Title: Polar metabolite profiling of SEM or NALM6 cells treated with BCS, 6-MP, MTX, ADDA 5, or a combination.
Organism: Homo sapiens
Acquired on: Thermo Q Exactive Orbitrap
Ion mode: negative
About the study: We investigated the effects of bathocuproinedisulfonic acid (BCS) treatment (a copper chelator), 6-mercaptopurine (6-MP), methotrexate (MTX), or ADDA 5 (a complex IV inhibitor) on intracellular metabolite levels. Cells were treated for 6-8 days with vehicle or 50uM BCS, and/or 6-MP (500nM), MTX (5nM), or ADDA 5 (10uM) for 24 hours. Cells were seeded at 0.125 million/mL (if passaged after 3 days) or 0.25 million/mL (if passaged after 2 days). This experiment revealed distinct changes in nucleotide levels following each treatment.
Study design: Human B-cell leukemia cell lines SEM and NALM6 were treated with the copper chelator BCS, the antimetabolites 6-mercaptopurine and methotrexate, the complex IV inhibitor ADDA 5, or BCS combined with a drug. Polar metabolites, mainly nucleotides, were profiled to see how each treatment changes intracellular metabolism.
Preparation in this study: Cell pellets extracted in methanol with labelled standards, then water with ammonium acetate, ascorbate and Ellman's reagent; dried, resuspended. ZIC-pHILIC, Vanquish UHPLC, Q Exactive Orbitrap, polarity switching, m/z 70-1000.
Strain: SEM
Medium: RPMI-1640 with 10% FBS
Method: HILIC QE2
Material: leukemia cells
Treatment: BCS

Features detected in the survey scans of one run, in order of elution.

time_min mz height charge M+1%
8.79 211.002 4.7e5 - -
8.79 310.067 3.3e5 - -
8.79 562.954 3.1e5 - -
8.79 143.109 3.0e5 - -
8.79 368.089 2.7e5 - -
8.79 484.019 2.1e5 1 17
8.79 397.079 2.0e5 - -
8.79 219.071 1.9e5 - -
8.79 349.998 1.9e5 - -
8.79 399.024 1.6e5 - -
8.79 226.049 1.2e5 - -
8.81 294.083 2.9e5 - -
8.81 75.009 1.2e6 - -
8.81 353.071 7.7e5 1 16
8.81 256.096 5.9e5 1 5
8.81 143.036 4.5e5 - -
8.81 422.144 4.0e5 1 14
8.81 352.058 3.1e5 - -
8.81 355.034 2.9e5 - -
8.81 137.026 2.9e5 - -
8.81 295.067 2.4e5 - -
8.81 317.050 2.1e5 - -
8.81 432.061 2.0e5 - -
8.81 173.046 1.9e5 - -
8.81 578.949 1.7e5 - -
8.81 410.102 1.6e5 - -
8.81 136.042 1.6e5 - -
8.81 213.079 1.4e5 - -
8.81 412.046 1.3e5 - -
8.81 161.047 1.3e5 - -
8.81 158.995 1.2e5 - -
8.83 280.029 3.9e5 - -
8.83 284.041 3.8e5 1 20
8.83 373.045 3.3e5 1 20
8.84 171.008 1.3e6 - -
8.84 125.026 1.1e6 - -
8.84 233.067 7.0e5 1 9
8.84 318.096 5.6e5 - -
8.84 187.023 4.2e5 - -
8.84 159.031 3.2e5 - -
